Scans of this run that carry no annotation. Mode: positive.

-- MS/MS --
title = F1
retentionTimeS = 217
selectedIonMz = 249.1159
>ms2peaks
[96.0642, 80]
[97.0391, 84]
[107.0511, 96]
[121.1058, 80]
[138.9859, 88]
[145.0661, 80]
[150.0343, 88]
[169.0611, 84]
[172.0552, 80]
[178.9698, 100]
[185.1077, 92]
[189.0594, 92]
[191.1013, 76]
[211.0815, 80]
[213.1259, 80]
[222.1041, 84]
[223.9362, 80]
[225.0505, 80]
[227.0976, 100]
[231.1442, 72]
[231.1723, 68]
[247.1306, 92]

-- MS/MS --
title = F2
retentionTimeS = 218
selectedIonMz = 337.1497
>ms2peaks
[106.1253, 33]
[108.0533, 31]
[110.9768, 33]
[133.0680, 31]
[133.1001, 30]
[145.0709, 34]
[153.0573, 34]
[176.0029, 33]
[202.0796, 30]
[203.1069, 31]
[209.1664, 30]
[211.0641, 31]
[223.0937, 37]
[256.1291, 33]
[257.1930, 34]
[258.2432, 43]
[262.7232, 41]
[265.1395, 30]
[266.0630, 31]
[289.1799, 34]
[299.1961, 31]
[301.1011, 40]
[301.1805, 36]
[318.0712, 34]
[319.1920, 31]
[321.0962, 31]
[335.1434, 31]
[335.1837, 100]

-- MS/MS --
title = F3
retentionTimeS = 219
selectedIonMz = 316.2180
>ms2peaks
[91.0620, 9]
[105.0342, 43]
[106.0354, 9]
[108.0182, 9]
[109.1023, 12]
[127.1107, 11]
[133.0683, 10]
[135.1159, 10]
[141.0896, 15]
[149.0600, 100]
[150.0629, 39]
[151.1103, 10]
[157.0856, 10]
[191.1128, 12]
[195.1749, 12]
[199.1394, 10]
[207.1745, 23]
[223.1697, 15]
[224.7821, 14]
[225.1857, 20]
[226.1944, 10]
[243.1977, 14]
[249.1039, 11]
[273.1083, 19]
[280.1091, 10]
[282.1980, 14]
[292.2855, 11]
[300.2176, 10]

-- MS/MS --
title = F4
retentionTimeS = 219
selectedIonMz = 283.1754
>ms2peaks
[95.0864, 5]
[105.0403, 5]
[106.0495, 5]
[107.0493, 100]
[108.0476, 12]
[109.0981, 5]
[122.0727, 5]
[125.0921, 4]
[133.0646, 11]
[135.0733, 5]
[147.0812, 15]
[151.1151, 5]
[175.1150, 6]
[178.0718, 5]
[183.1354, 5]
[189.1275, 15]
[190.1325, 8]
[243.2331, 8]
[246.2343, 5]
[247.2361, 7]
[249.1458, 5]
[251.2014, 5]
[259.1259, 6]
[264.1884, 5]
[265.1393, 6]
[266.0760, 5]
[267.0499, 5]
[283.1716, 15]

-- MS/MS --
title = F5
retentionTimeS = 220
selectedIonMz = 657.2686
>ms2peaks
[125.0254, 10]
[140.0423, 12]
[145.0709, 12]
[145.0973, 14]
[153.0523, 14]
[163.0730, 9]
[165.0744, 11]
[181.0490, 100]
[251.0848, 11]
[297.1548, 14]
[298.1411, 12]
[313.1716, 10]
[313.6750, 10]
[335.1424, 10]
[339.1539, 19]
[340.2001, 15]
[343.0994, 47]
[345.0908, 10]
[358.6859, 11]
[388.7313, 10]
[391.7676, 11]
[395.7409, 10]
[424.2458, 12]
[540.6480, 12]
[569.7073, 10]
[600.9203, 11]
[610.3695, 10]
[654.2578, 10]

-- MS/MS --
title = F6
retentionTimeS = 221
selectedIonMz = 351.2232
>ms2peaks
[93.0748, 13]
[99.0513, 13]
[113.0327, 14]
[115.0564, 12]
[156.0731, 12]
[156.1004, 14]
[161.0985, 14]
[163.1035, 13]
[165.1286, 14]
[167.0839, 12]
[167.1057, 12]
[173.1315, 13]
[176.9300, 16]
[193.1179, 13]
[205.0869, 12]
[220.1024, 12]
[235.1268, 12]
[249.1352, 12]
[263.1327, 15]
[275.0801, 14]
[280.9916, 12]
[287.1344, 15]
[288.2035, 14]
[290.0461, 21]
[323.1589, 13]
[327.1603, 15]
[349.1626, 22]
[349.2000, 100]

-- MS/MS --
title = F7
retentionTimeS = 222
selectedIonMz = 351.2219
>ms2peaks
[103.0528, 17]
[111.0816, 13]
[125.0944, 15]
[133.1140, 14]
[169.1000, 14]
[179.1055, 14]
[183.0710, 13]
[189.0568, 15]
[199.0020, 13]
[209.0757, 16]
[211.1625, 16]
[218.9477, 13]
[219.0831, 16]
[228.0344, 14]
[252.1384, 16]
[255.1405, 13]
[259.0972, 13]
[260.1706, 19]
[263.0986, 21]
[269.1696, 16]
[271.1207, 14]
[272.1111, 16]
[273.0985, 19]
[279.1217, 13]
[317.1854, 16]
[334.1641, 17]
[335.1805, 24]
[349.1990, 100]

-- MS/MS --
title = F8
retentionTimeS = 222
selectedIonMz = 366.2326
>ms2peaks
[97.1038, 8]
[123.0413, 7]
[136.0527, 7]
[150.1391, 10]
[151.0346, 15]
[155.1109, 11]
[168.0750, 10]
[194.9278, 9]
[195.0988, 100]
[196.1045, 15]
[199.1143, 8]
[201.0914, 8]
[210.1639, 8]
[225.1111, 8]
[229.0668, 8]
[267.1568, 23]
[272.1005, 9]
[276.1729, 8]
[278.0232, 8]
[278.1127, 8]
[281.1751, 9]
[283.8890, 10]
[286.1213, 8]
[343.2171, 9]
[348.2148, 12]
[359.1909, 10]
[364.2079, 18]
[364.2458, 20]

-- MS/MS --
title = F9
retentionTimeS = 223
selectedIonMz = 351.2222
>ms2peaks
[94.0635, 13]
[95.0612, 16]
[118.0099, 18]
[124.1333, 14]
[125.0967, 14]
[137.0612, 15]
[146.0546, 13]
[151.0957, 18]
[153.0869, 13]
[171.1046, 15]
[174.0983, 13]
[180.0168, 13]
[191.1431, 15]
[195.0528, 19]
[205.1212, 16]
[210.9199, 15]
[217.1596, 14]
[235.1330, 25]
[255.1056, 20]
[293.1736, 16]
[297.1294, 15]
[299.1447, 16]
[315.1949, 15]
[327.1965, 17]
[330.2320, 16]
[331.2264, 15]
[335.2263, 14]
[349.1970, 100]

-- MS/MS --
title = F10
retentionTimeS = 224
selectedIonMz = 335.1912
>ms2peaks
[106.0402, 43]
[111.1172, 36]
[120.0599, 45]
[139.1079, 37]
[147.0029, 34]
[149.0581, 93]
[150.0633, 34]
[181.0479, 36]
[192.1008, 39]
[200.0719, 39]
[208.0992, 46]
[209.0756, 37]
[215.1307, 36]
[216.0094, 45]
[227.1464, 45]
[228.0463, 36]
[235.1329, 45]
[246.0721, 52]
[259.2027, 39]
[262.1466, 37]
[269.0879, 37]
[285.0929, 39]
[290.1647, 41]
[299.1067, 46]
[300.0910, 43]
[314.1541, 43]
[324.6620, 41]
[333.1642, 100]

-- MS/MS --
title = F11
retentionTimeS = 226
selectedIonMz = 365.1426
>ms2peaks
[122.1078, 68]
[125.0565, 59]
[131.0868, 59]
[141.0635, 65]
[141.0919, 78]
[145.0997, 59]
[155.0712, 62]
[167.0479, 59]
[186.0585, 62]
[187.0280, 62]
[197.1186, 65]
[200.0692, 68]
[223.2256, 68]
[233.1248, 73]
[239.1778, 59]
[251.1359, 68]
[251.1981, 89]
[269.2053, 73]
[283.2259, 68]
[284.0631, 62]
[285.0425, 70]
[308.2214, 65]
[327.2342, 95]
[346.1681, 62]
[349.1993, 65]
[363.1738, 100]
[363.2104, 100]
[363.2408, 89]

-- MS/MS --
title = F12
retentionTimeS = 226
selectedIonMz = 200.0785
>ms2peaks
[91.0541, 21]
[92.0570, 6]
[155.0161, 100]
[156.0195, 12]
[157.0113, 5]
[167.0418, 4]
[200.0757, 17]

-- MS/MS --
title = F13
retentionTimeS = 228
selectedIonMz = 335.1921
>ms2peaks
[105.0302, 36]
[135.1057, 54]
[149.0584, 100]
[150.0627, 77]
[167.0711, 54]
[178.0320, 59]
[183.1139, 51]
[196.0676, 62]
[207.1366, 49]
[217.1917, 49]
[237.0393, 49]
[255.1531, 74]
[272.1693, 72]
[290.0800, 56]
[290.1613, 64]
[293.0910, 51]
[295.7871, 67]
[308.0448, 59]
[315.2088, 67]
[333.0598, 49]
[333.0876, 92]
[333.1711, 51]
[333.2007, 51]

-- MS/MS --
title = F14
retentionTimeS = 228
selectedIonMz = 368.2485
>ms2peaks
[124.0513, 8]
[153.0105, 7]
[166.0856, 8]
[183.0978, 8]
[196.1456, 7]
[226.1196, 8]
[246.1220, 8]
[246.1501, 9]
[248.0912, 7]
[251.1655, 8]
[254.1599, 8]
[257.1803, 7]
[259.2123, 7]
[268.1396, 8]
[271.0911, 9]
[274.0752, 7]
[279.2561, 7]
[291.2089, 8]
[293.1292, 7]
[309.2047, 8]
[323.1447, 7]
[330.2029, 7]
[337.1030, 15]
[337.1949, 7]
[346.4293, 10]
[351.2274, 7]
[366.1357, 87]
[366.2238, 100]

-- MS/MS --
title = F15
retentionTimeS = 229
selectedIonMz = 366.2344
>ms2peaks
[105.0322, 73]
[123.0523, 85]
[145.0949, 81]
[146.0690, 100]
[153.0794, 77]
[163.0807, 88]
[163.1111, 81]
[165.0833, 73]
[165.1031, 73]
[175.0729, 88]
[194.1373, 77]
[203.0390, 88]
[203.0815, 88]
[233.0155, 92]
[245.1497, 88]
[265.1848, 92]
[275.1995, 65]
[282.1360, 81]
[284.1302, 85]
[293.2040, 81]
[295.2095, 73]
[309.1677, 54]
[312.1555, 77]
[337.1146, 92]
[351.1529, 92]
[351.1901, 81]
[364.1929, 50]
[364.2165, 69]

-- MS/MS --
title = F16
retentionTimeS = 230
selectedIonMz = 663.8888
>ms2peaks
[132.0989, 34]
[152.1116, 17]
[219.1330, 100]
[254.1566, 26]
[284.1602, 22]
[291.1172, 18]
[295.1616, 18]
[321.2030, 27]
[329.1305, 34]
[337.1060, 27]
[351.1959, 23]
[365.1364, 20]
[405.1750, 20]
[407.2283, 22]
[418.1653, 24]
[425.2425, 35]
[455.1917, 18]
[477.1800, 18]
[482.7472, 19]
[489.2786, 18]
[502.2952, 24]
[551.8150, 18]
[584.3225, 20]
[589.3271, 19]
[598.3188, 39]
[598.8259, 29]
[602.9887, 20]
[655.3669, 27]

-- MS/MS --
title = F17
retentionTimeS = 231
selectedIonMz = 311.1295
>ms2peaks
[105.0329, 22]
[106.0367, 4]
[160.9888, 15]
[161.9908, 3]
[178.9997, 17]
[197.0096, 10]
[214.0739, 12]
[215.0245, 4]
[223.0798, 100]
[224.0813, 6]
[225.0770, 4]
[232.0847, 28]
[251.0600, 7]
[269.0654, 6]
[293.2103, 4]

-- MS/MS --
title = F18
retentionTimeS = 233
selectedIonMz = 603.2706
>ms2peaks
[150.0902, 5]
[155.1008, 5]
[171.1149, 5]
[197.0097, 5]
[208.1035, 5]
[223.0592, 6]
[261.1106, 25]
[262.1096, 7]
[263.1214, 5]
[276.1231, 5]
[299.0997, 5]
[316.2050, 5]
[319.0861, 5]
[347.1808, 6]
[361.1755, 5]
[365.1353, 100]
[366.1348, 31]
[367.1403, 8]
[367.7044, 5]
[368.1438, 6]
[368.1850, 5]
[383.1335, 5]
[394.6774, 6]
[398.0660, 5]
[430.1266, 5]
[483.1666, 5]
[532.2706, 5]
[588.3061, 5]

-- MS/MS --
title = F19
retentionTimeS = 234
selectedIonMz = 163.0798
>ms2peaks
[105.0332, 100]
[106.0366, 10]

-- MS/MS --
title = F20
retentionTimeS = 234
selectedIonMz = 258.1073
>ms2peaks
[76.9260, 5]
[87.9861, 4]
[91.0525, 3]
[105.0327, 31]
[106.0361, 10]
[120.8499, 4]
[138.1339, 3]
[153.0892, 3]
[160.9914, 3]
[163.0758, 100]
[164.0782, 10]
[181.0586, 3]
[194.9721, 5]
[211.0843, 3]
[211.1334, 3]
[217.0833, 9]
[225.1506, 3]
[233.0853, 3]
[238.1180, 3]
[239.1276, 25]
[240.1292, 11]
[241.1314, 4]
[256.2649, 4]

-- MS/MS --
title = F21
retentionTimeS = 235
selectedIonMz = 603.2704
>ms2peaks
[125.0610, 8]
[143.0756, 5]
[179.0149, 7]
[213.1142, 5]
[237.1372, 5]
[243.1022, 6]
[258.1441, 6]
[259.0912, 6]
[261.1071, 12]
[290.8560, 6]
[309.2009, 6]
[337.1070, 11]
[339.1913, 6]
[341.1460, 6]
[347.2772, 6]
[356.0396, 6]
[365.1351, 100]
[366.1366, 37]
[366.1843, 9]
[367.1437, 6]
[371.1441, 10]
[387.1437, 6]
[413.1951, 7]
[429.4136, 7]
[474.1563, 6]
[483.6781, 6]
[574.2295, 6]
[585.5051, 6]

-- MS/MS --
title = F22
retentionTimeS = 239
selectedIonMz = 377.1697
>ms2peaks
[105.0346, 8]
[141.1146, 3]
[160.9918, 6]
[173.0486, 3]
[178.9993, 4]
[191.0629, 3]
[197.0117, 5]
[258.1003, 100]
[259.1039, 7]
[260.0951, 5]
[277.0721, 4]
[295.0859, 12]
[313.0981, 4]

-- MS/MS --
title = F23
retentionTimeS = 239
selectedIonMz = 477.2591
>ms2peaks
[105.0335, 60]
[106.0364, 4]
[163.0758, 100]
[164.0795, 12]
[239.1265, 35]
[240.1285, 5]

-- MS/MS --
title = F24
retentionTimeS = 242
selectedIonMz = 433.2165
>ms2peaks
[99.0451, 17]
[111.0441, 72]
[113.0610, 42]
[127.0759, 25]
[134.1045, 10]
[137.0664, 10]
[138.0592, 10]
[155.0701, 100]
[156.0696, 18]
[173.0800, 31]
[185.1204, 11]
[190.0970, 11]
[199.1008, 17]
[205.0783, 13]
[217.1048, 60]
[219.1035, 17]
[229.1857, 11]
[245.1423, 14]
[261.1304, 18]
[262.1353, 19]
[306.3336, 10]
[345.1533, 14]
[371.1672, 14]
[377.2830, 10]
[385.2070, 11]
[389.1822, 59]
[390.1782, 13]
[413.2294, 12]

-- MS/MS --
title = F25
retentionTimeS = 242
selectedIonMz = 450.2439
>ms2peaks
[111.0439, 8]
[113.0594, 4]
[155.0710, 13]
[156.0733, 3]
[236.0785, 4]
[389.1828, 4]
[433.2065, 100]
[434.2107, 22]
[435.2117, 5]

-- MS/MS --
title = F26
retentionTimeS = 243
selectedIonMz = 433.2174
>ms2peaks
[99.0423, 16]
[111.0434, 50]
[113.0598, 21]
[124.0601, 11]
[127.0801, 20]
[129.0910, 10]
[135.0825, 11]
[137.0983, 10]
[155.0698, 100]
[156.0715, 10]
[173.0802, 34]
[174.0764, 10]
[197.0058, 10]
[217.1089, 53]
[227.1275, 14]
[236.0759, 13]
[239.1255, 11]
[247.0618, 11]
[261.1349, 16]
[281.1482, 16]
[287.2085, 10]
[315.6925, 10]
[345.1590, 14]
[381.1978, 10]
[389.1810, 62]
[390.1802, 18]
[402.7053, 10]
[413.2212, 15]

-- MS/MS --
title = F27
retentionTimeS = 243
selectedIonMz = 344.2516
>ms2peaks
[105.0331, 46]
[105.0708, 11]
[109.1022, 28]
[121.1000, 13]
[123.1147, 18]
[125.0995, 15]
[134.1076, 10]
[135.1195, 11]
[146.1242, 10]
[149.0933, 12]
[149.1285, 17]
[155.1095, 15]
[163.0753, 95]
[164.0777, 21]
[165.1262, 33]
[196.1406, 12]
[205.1907, 13]
[215.1762, 13]
[233.1896, 21]
[240.1577, 16]
[251.1986, 100]
[252.2045, 11]
[253.2034, 11]
[269.2049, 12]
[280.2312, 21]
[289.1883, 12]
[308.2203, 37]
[326.2299, 25]

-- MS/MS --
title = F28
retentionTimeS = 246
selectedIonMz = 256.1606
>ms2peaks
[105.0329, 21]
[117.0915, 12]
[163.0753, 100]
[164.0782, 13]
[179.0040, 4]
[198.0940, 3]
[239.1270, 4]

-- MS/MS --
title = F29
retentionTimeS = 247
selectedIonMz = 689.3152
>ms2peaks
[91.0543, 62]
[201.1082, 62]
[203.1521, 57]
[206.1074, 57]
[235.1418, 60]
[247.1460, 57]
[254.0455, 62]
[286.0738, 57]
[312.2044, 64]
[349.1581, 57]
[349.1975, 67]
[354.2278, 76]
[356.2320, 76]
[357.2635, 60]
[362.6544, 57]
[434.2187, 100]
[435.2067, 67]
[449.2462, 57]
[454.2415, 60]
[464.2936, 74]
[502.2699, 57]
[569.2512, 62]
[593.4368, 76]
[633.3655, 60]
[636.3465, 69]
[649.4395, 57]
[653.2811, 67]
[682.4098, 62]

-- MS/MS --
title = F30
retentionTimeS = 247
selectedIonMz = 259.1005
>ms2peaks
[97.1017, 26]
[105.0340, 25]
[112.8953, 31]
[117.0010, 36]
[117.0914, 36]
[118.0962, 30]
[125.0965, 24]
[145.0684, 24]
[147.1185, 25]
[157.0507, 28]
[160.9898, 26]
[164.0779, 100]
[176.0449, 31]
[178.9935, 29]
[180.0058, 26]
[183.1406, 29]
[186.1289, 25]
[197.0096, 26]
[203.1776, 30]
[207.1764, 28]
[212.1225, 29]
[222.1068, 28]
[231.2038, 26]
[235.0838, 25]
[237.9583, 25]
[244.0424, 30]
[249.1067, 25]
[257.0857, 30]

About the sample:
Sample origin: Homo sapiens
Instrument: maXis
Material: skin swab
Title: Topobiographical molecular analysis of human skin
